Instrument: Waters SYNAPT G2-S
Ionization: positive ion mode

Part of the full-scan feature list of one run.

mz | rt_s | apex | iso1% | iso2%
447.092 | 161 | 3.2e3 | - | -
469.073 | 161 | 2.8e3 | - | -
371.168 | 161 | 1.0e3 | - | -
293.042 | 161 | 7.6e2 | - | -
387.167 | 161 | 4.8e2 | - | -
117.070 | 161 | 4.2e2 | - | -
176.107 | 161 | 4.2e2 | - | -
425.185 | 161 | 4.0e2 | - | -
445.076 | 162 | 5.9e3 | - | -
269.044 | 162 | 1.8e3 | - | -
173.133 | 162 | 1.7e3 | - | -
153.091 | 162 | 1.6e3 | - | -
273.167 | 162 | 1.1e3 | - | -
191.143 | 162 | 8.4e2 | - | -
229.141 | 162 | 6.2e2 | - | -
295.152 | 162 | 5.6e2 | - | -
287.146 | 163 | 2.2e3 | - | -
234.149 | 163 | 1.1e3 | - | -
388.162 | 163 | 8.3e2 | - | -
165.055 | 163 | 5.6e2 | - | -
527.049 | 163 | 3.8e2 | - | -
164.070 | 163 | 3.6e2 | - | -
177.948 | 163 | 3.3e2 | - | -
162.091 | 164 | 4.4e3 | - | -
269.136 | 164 | 1.9e3 | - | -
249.124 | 164 | 1.9e3 | - | -
161.108 | 164 | 1.4e3 | - | -
225.124 | 164 | 1.1e3 | - | -
179.118 | 164 | 8.6e2 | - | -
223.131 | 164 | 6.7e2 | - | -
144.102 | 164 | 4.2e2 | - | -
251.139 | 164 | 4.2e2 | - | -
165.127 | 164 | 3.6e2 | - | -
160.992 | 165 | 4.7e2 | - | -
180.102 | 165 | 4.4e2 | - | -
186.091 | 166 | 2.1e3 | - | -
385.147 | 166 | 1.7e3 | - | -
193.086 | 166 | 1.1e3 | - | -
330.227 | 166 | 1.1e3 | - | -
207.100 | 166 | 7.8e2 | - | -
397.220 | 166 | 5.2e2 | - | -
362.170 | 166 | 4.8e2 | - | -
374.252 | 166 | 3.6e2 | - | -
501.172 | 168 | 4.0e3 | - | -
107.049 | 168 | 3.0e3 | - | -
285.149 | 168 | 2.1e3 | - | -
159.081 | 168 | 1.8e3 | - | -
463.086 | 168 | 1.4e3 | - | -
147.081 | 168 | 1.3e3 | - | -
517.143 | 168 | 1.1e3 | - | -
133.064 | 168 | 8.4e2 | - | -
173.096 | 168 | 8.4e2 | - | -
233.154 | 168 | 4.6e2 | - | -
198.149 | 168 | 4.4e2 | - | -
145.065 | 168 | 3.5e2 | - | -
145.991 | 169 | 5.3e3 | - | -
133.101 | 169 | 1.4e3 | - | -
174.058 | 169 | 1.3e3 | - | -
409.183 | 169 | 1.1e3 | - | -
287.091 | 169 | 9.8e2 | - | -
119.086 | 169 | 9.3e2 | - | -
303.159 | 169 | 5.7e2 | - | -
423.163 | 169 | 5.1e2 | - | -
261.112 | 169 | 4.6e2 | - | -
245.154 | 169 | 4.0e2 | - | -
236.166 | 169 | 4.0e2 | - | -
199.022 | 169 | 3.6e2 | - | -
101.042 | 169 | 3.5e2 | - | -
170.118 | 170 | 5.1e3 | 11 | -
285.075 | 170 | 1.6e3 | - | -
279.093 | 170 | 1.5e3 | - | -
237.148 | 170 | 1.2e3 | - | -
255.159 | 170 | 1.0e3 | - | -
331.172 | 170 | 6.0e2 | - | -
210.111 | 170 | 5.9e2 | - | -
120.996 | 170 | 5.0e2 | - | -
377.145 | 170 | 4.2e2 | - | -
388.233 | 170 | 3.9e2 | - | -
327.228 | 171 | 2.3e3 | - | -
191.107 | 171 | 1.7e3 | - | -
457.202 | 171 | 1.2e3 | - | -
371.167 | 171 | 9.5e2 | - | -
171.149 | 171 | 8.9e2 | - | -
306.131 | 171 | 7.8e2 | - | -
309.217 | 171 | 6.5e2 | - | -
204.102 | 171 | 5.0e2 | - | -
246.113 | 171 | 4.7e2 | - | -
213.185 | 172 | 4.9e3 | - | -
268.154 | 172 | 2.4e3 | - | -
250.143 | 172 | 2.1e3 | - | -
371.206 | 172 | 1.4e3 | - | -
214.086 | 172 | 1.3e3 | - | -
331.128 | 172 | 1.1e3 | - | -
175.112 | 172 | 1.1e3 | - | -
147.117 | 172 | 7.4e2 | - | -
353.196 | 172 | 6.8e2 | - | -
294.181 | 172 | 6.2e2 | - | -
429.209 | 172 | 5.7e2 | - | -
279.170 | 172 | 5.3e2 | - | -
335.186 | 172 | 4.5e2 | - | -
295.188 | 172 | 4.4e2 | - | -
190.086 | 172 | 4.0e2 | - | -
473.105 | 173 | 5.0e3 | - | -
491.118 | 173 | 4.0e3 | - | -
121.065 | 173 | 2.9e3 | - | -
235.108 | 173 | 2.8e3 | - | -
349.137 | 173 | 2.7e3 | - | -
276.094 | 173 | 1.9e3 | - | -
233.128 | 173 | 1.9e3 | - | -
277.118 | 173 | 1.8e3 | - | -
134.097 | 173 | 1.6e3 | - | -
257.080 | 173 | 1.5e3 | - | -
191.118 | 173 | 1.2e3 | - | -
249.148 | 173 | 1.0e3 | - | -
192.102 | 173 | 9.8e2 | - | -
433.113 | 173 | 8.8e2 | - | -
225.044 | 173 | 7.2e2 | - | -
127.040 | 173 | 6.2e2 | - | -
153.055 | 173 | 6.0e2 | - | -
197.117 | 173 | 5.6e2 | - | -
342.137 | 173 | 4.1e2 | - | -
297.181 | 173 | 3.7e2 | - | -
121.101 | 174 | 6.4e3 | 7 | -
427.168 | 174 | 4.9e3 | 12 | -
469.074 | 174 | 1.7e3 | 21 | -
235.167 | 174 | 1.6e3 | - | -
135.117 | 174 | 1.4e3 | - | -
240.160 | 174 | 1.4e3 | - | -
223.094 | 174 | 6.2e2 | - | -
125.096 | 174 | 6.1e2 | - | -
249.112 | 174 | 3.8e2 | - | -
187.112 | 174 | 3.6e2 | - | -
157.121 | 174 | 3.2e2 | - | -
195.174 | 175 | 5.0e3 | 15 | -
170.060 | 175 | 4.7e3 | - | -
389.216 | 175 | 3.0e3 | 16 | -
107.085 | 175 | 3.0e3 | - | -
447.091 | 175 | 2.8e3 | - | -
525.130 | 175 | 2.0e3 | - | -
387.162 | 175 | 1.8e3 | 22 | -
203.128 | 175 | 1.0e3 | - | -
473.168 | 175 | 9.4e2 | - | -
487.196 | 175 | 9.1e2 | - | -
109.101 | 175 | 7.7e2 | - | -
285.131 | 175 | 7.6e2 | - | -
443.135 | 175 | 7.2e2 | 22 | -
111.081 | 175 | 7.2e2 | - | -
185.117 | 175 | 5.5e2 | - | -
433.180 | 175 | 5.4e2 | - | -
137.133 | 175 | 4.7e2 | - | -
471.089 | 176 | 4.5e3 | 19 | -
123.044 | 176 | 8.7e2 | - | -
151.040 | 176 | 4.3e2 | - | -
431.097 | 176 | 3.5e2 | - | -
226.144 | 177 | 2.7e3 | - | -
311.161 | 177 | 2.2e3 | - | -
282.097 | 177 | 1.9e3 | 22 | -
449.107 | 177 | 1.9e3 | - | -
330.100 | 177 | 1.1e3 | - | -
179.034 | 177 | 9.4e2 | - | -
255.065 | 177 | 9.1e2 | - | -
293.149 | 177 | 6.9e2 | - | -
227.071 | 177 | 3.9e2 | - | -
264.088 | 178 | 6.1e2 | - | -
130.050 | 180 | 4.1e3 | - | -
130.065 | 180 | 3.9e3 | - | -
172.076 | 180 | 3.1e3 | - | -
140.107 | 180 | 2.9e3 | - | -
266.138 | 180 | 2.8e3 | - | -
308.152 | 180 | 2.4e3 | - | -
241.143 | 180 | 2.2e3 | - | -
111.081 | 180 | 1.6e3 | - | -
151.076 | 180 | 1.6e3 | - | -
330.134 | 180 | 1.4e3 | - | -
109.065 | 180 | 1.1e3 | - | -
161.098 | 180 | 9.7e2 | - | -
232.097 | 180 | 7.4e2 | - | -
231.137 | 180 | 5.9e2 | - | -
239.127 | 180 | 5.2e2 | - | -
263.127 | 180 | 4.8e2 | - | -
463.086 | 180 | 3.8e2 | - | -
203.143 | 180 | 3.8e2 | - | -
441.207 | 180 | 3.7e2 | - | -
189.090 | 180 | 3.5e2 | - | -
157.123 | 180 | 3.3e2 | - | -
275.091 | 181 | 3.3e3 | - | -
297.076 | 181 | 2.7e3 | - | -
264.121 | 181 | 2.0e3 | - | -
125.096 | 181 | 2.0e3 | - | -
473.104 | 181 | 1.8e3 | - | -
139.112 | 181 | 1.3e3 | - | -
149.096 | 181 | 1.2e3 | - | -
191.143 | 181 | 1.1e3 | - | -
121.065 | 181 | 9.5e2 | - | -
163.112 | 181 | 8.2e2 | - | -
137.096 | 181 | 6.2e2 | - | -
195.137 | 181 | 5.1e2 | - | -
205.087 | 181 | 4.9e2 | - | -
316.119 | 181 | 3.8e2 | - | -
248.127 | 181 | 3.7e2 | - | -
447.091 | 182 | 5.5e3 | 22 | -
167.107 | 182 | 2.2e3 | - | -
181.123 | 182 | 9.9e2 | - | -
461.104 | 182 | 4.6e2 | - | -
385.185 | 182 | 3.4e2 | - | -
251.162 | 183 | 2.7e3 | - | -
209.154 | 183 | 6.2e2 | - | -
206.045 | 183 | 3.4e2 | - | -
369.149 | 183 | 3.3e2 | - | -
441.115 | 184 | 5.7e3 | - | -
237.149 | 184 | 3.9e3 | 20 | -
219.138 | 184 | 2.7e3 | 18 | -
123.044 | 184 | 2.4e3 | - | -
419.134 | 184 | 2.2e3 | - | -
457.085 | 184 | 1.8e3 | - | -
308.104 | 184 | 1.2e3 | - | -
107.049 | 184 | 1.2e3 | - | -
133.065 | 184 | 1.1e3 | - | -
479.165 | 184 | 8.2e2 | 34 | -
211.169 | 184 | 6.3e2 | - | -
193.156 | 184 | 4.1e2 | - | -
238.147 | 184 | 3.2e2 | - | -
131.049 | 185 | 5.2e3 | - | -
103.054 | 185 | 3.6e3 | - | -
193.159 | 185 | 7.9e2 | - | -
330.228 | 185 | 6.9e2 | - | -
175.148 | 185 | 6.4e2 | - | -
225.111 | 185 | 4.2e2 | - | -
113.986 | 185 | 3.9e2 | - | -
413.214 | 186 | 7.4e2 | - | -
302.195 | 186 | 5.7e2 | - | -
189.093 | 186 | 3.5e2 | - | -
235.133 | 187 | 1.9e3 | - | -
181.086 | 187 | 1.3e3 | - | -
313.163 | 187 | 7.4e2 | - | -
319.126 | 188 | 4.9e3 | - | -
237.123 | 188 | 4.8e3 | - | -
449.107 | 188 | 3.9e3 | - | -
279.134 | 188 | 2.4e3 | - | -
153.018 | 188 | 8.5e2 | - | -
471.089 | 188 | 8.4e2 | - | -
351.016 | 188 | 6.0e2 | - | -
299.056 | 188 | 4.8e2 | - | -
178.088 | 188 | 4.0e2 | - | -
204.103 | 189 | 9.5e2 | - | -
150.091 | 189 | 8.0e2 | - | -
346.169 | 189 | 3.9e2 | - | -
226.144 | 190 | 3.2e3 | - | -
1132.780 | 190 | 5.5e2 | - | -
463.095 | 190 | 5.3e2 | - | -
293.137 | 190 | 3.4e2 | - | -
457.085 | 191 | 6.4e3 | - | -
123.044 | 191 | 6.4e3 | - | -
267.101 | 191 | 3.7e3 | - | -
309.110 | 191 | 3.5e3 | - | -
107.049 | 191 | 3.5e3 | - | -
365.102 | 191 | 2.8e3 | - | -
133.065 | 191 | 2.4e3 | - | -
255.102 | 191 | 2.0e3 | - | -
147.044 | 191 | 2.0e3 | - | -
339.121 | 191 | 1.8e3 | - | -
555.046 | 191 | 1.6e3 | - | -
285.112 | 191 | 1.3e3 | - | -
347.091 | 191 | 1.2e3 | - | -
263.055 | 191 | 1.1e3 | - | -
269.136 | 191 | 1.1e3 | - | -
401.122 | 191 | 1.1e3 | - | -
151.112 | 191 | 1.0e3 | - | -
517.111 | 191 | 9.5e2 | - | -
165.055 | 191 | 8.8e2 | - | -
1132.449 | 191 | 8.0e2 | 47 | -
503.083 | 191 | 6.1e2 | - | -
1133.111 | 191 | 5.6e2 | - | -
268.101 | 191 | 3.9e2 | - | -
459.087 | 191 | 3.3e2 | - | -
259.097 | 192 | 1.3e3 | - | -
211.133 | 192 | 7.8e2 | - | -
165.128 | 192 | 6.5e2 | - | -
345.152 | 192 | 4.6e2 | - | -
121.101 | 193 | 2.7e3 | - | -
240.160 | 193 | 2.3e3 | 16 | -
135.117 | 193 | 1.8e3 | - | -
260.126 | 193 | 1.4e3 | - | -
145.101 | 193 | 9.9e2 | - | -
220.134 | 193 | 5.4e2 | - | -
163.112 | 194 | 5.5e3 | 13 | -
287.196 | 194 | 2.2e3 | - | -
192.138 | 194 | 1.5e3 | - | -
191.143 | 194 | 1.3e3 | - | -
119.085 | 194 | 9.8e2 | - | -
309.179 | 194 | 7.9e2 | - | -
173.132 | 194 | 4.3e2 | - | -
407.167 | 194 | 3.4e2 | - | -
217.122 | 196 | 1.5e3 | - | -
106.065 | 196 | 1.2e3 | - | -
189.127 | 196 | 1.0e3 | - | -
275.125 | 196 | 5.6e2 | - | -
253.144 | 196 | 4.4e2 | - | -
425.175 | 196 | 3.6e2 | - | -
376.223 | 196 | 3.3e2 | - | -
287.055 | 197 | 2.2e3 | - | -
266.139 | 197 | 1.7e3 | - | -
192.102 | 197 | 1.1e3 | - | -
149.096 | 197 | 1.0e3 | - | -
207.137 | 197 | 7.5e2 | - | -
306.132 | 197 | 5.6e2 | - | -
256.154 | 198 | 5.3e3 | 14 | -
412.141 | 198 | 4.3e3 | 17 | -
507.112 | 198 | 3.9e3 | 28 | -
396.110 | 198 | 3.6e3 | - | -
181.122 | 198 | 2.0e3 | 12 | -
220.079 | 198 | 1.1e3 | - | -
418.277 | 198 | 4.7e2 | - | -
146.096 | 198 | 4.1e2 | - | -
325.084 | 198 | 3.3e2 | - | -
477.102 | 199 | 1.2e3 | - | -
280.153 | 199 | 1.2e3 | 28 | -
287.091 | 199 | 1.2e3 | - | -
233.076 | 199 | 6.5e2 | - | -
219.138 | 199 | 6.2e2 | - | -
302.056 | 199 | 4.1e2 | - | -
303.063 | 199 | 3.6e2 | - | -
301.070 | 199 | 3.6e2 | - | -
233.153 | 199 | 3.3e2 | - | -
227.059 | 200 | 2.4e3 | - | -
415.163 | 200 | 2.3e3 | - | -
211.094 | 200 | 1.3e3 | 17 | -
199.180 | 200 | 5.9e2 | - | -
325.026 | 200 | 5.7e2 | - | -
209.049 | 200 | 5.0e2 | - | -
145.068 | 200 | 5.0e2 | - | -
133.065 | 200 | 4.3e2 | - | -
354.228 | 200 | 3.7e2 | - | -
218.154 | 200 | 3.7e2 | - | -
373.147 | 200 | 3.5e2 | - | -
139.006 | 200 | 3.4e2 | - | -
365.120 | 201 | 5.3e3 | - | -
197.128 | 201 | 4.3e3 | - | -
360.165 | 201 | 3.9e3 | 16 | -
307.117 | 201 | 3.0e3 | - | -
261.121 | 201 | 2.6e3 | - | -
194.066 | 201 | 1.8e3 | 12 | -
569.189 | 201 | 1.4e3 | - | -
161.060 | 201 | 1.1e3 | - | -
167.107 | 201 | 1.0e3 | - | -
381.093 | 201 | 7.8e2 | - | -
191.107 | 201 | 7.7e2 | - | -
221.129 | 201 | 7.5e2 | - | -
272.064 | 201 | 7.3e2 | - | -
233.117 | 201 | 6.3e2 | - | -
179.107 | 201 | 5.6e2 | - | -
441.120 | 201 | 5.1e2 | - | -
265.143 | 201 | 3.5e2 | - | -
427.091 | 202 | 1.5e3 | - | -
295.152 | 202 | 4.9e2 | - | -
337.160 | 202 | 4.7e2 | - | -
202.123 | 202 | 4.0e2 | - | -
374.253 | 202 | 3.4e2 | - | -
460.210 | 203 | 1.3e3 | - | -
231.138 | 203 | 3.4e2 | - | -
358.221 | 204 | 1.1e3 | 19 | -
282.180 | 204 | 9.9e2 | - | -
196.954 | 204 | 7.7e2 | - | -
485.119 | 204 | 7.2e2 | - | -
311.148 | 204 | 6.1e2 | - | -
197.081 | 205 | 1.7e3 | - | -
293.137 | 205 | 1.4e3 | - | -
252.033 | 205 | 1.4e3 | - | -
279.169 | 205 | 9.1e2 | - | -
509.161 | 205 | 7.4e2 | - | -
294.141 | 205 | 5.3e2 | - | -
230.139 | 205 | 4.5e2 | - | -
259.108 | 205 | 3.5e2 | - | -
130.065 | 206 | 2.3e3 | - | -
193.086 | 206 | 1.2e3 | - | -
165.091 | 206 | 7.7e2 | - | -
176.071 | 206 | 7.2e2 | - | -
198.112 | 206 | 5.4e2 | - | -
197.117 | 206 | 5.2e2 | - | -
121.028 | 206 | 4.0e2 | - | -
238.105 | 207 | 1.6e3 | - | -
141.091 | 207 | 1.2e3 | - | -
170.117 | 207 | 5.8e2 | - | -
151.076 | 207 | 5.3e2 | - | -
250.180 | 207 | 3.4e2 | - | -
356.243 | 208 | 8.3e2 | - | -
315.123 | 208 | 6.8e2 | - | -
247.133 | 208 | 6.6e2 | - | -
204.101 | 208 | 4.3e2 | - | -
209.117 | 209 | 4.6e3 | - | -
173.084 | 209 | 3.1e3 | - | -
172.076 | 209 | 2.5e3 | - | -
218.117 | 209 | 2.5e3 | - | -
186.091 | 209 | 1.7e3 | - | -
144.081 | 209 | 1.6e3 | - | -
218.079 | 209 | 1.6e3 | - | -
188.106 | 209 | 1.4e3 | - | -
411.162 | 209 | 1.3e3 | - | -
106.065 | 209 | 8.8e2 | - | -
149.096 | 209 | 8.4e2 | - | -
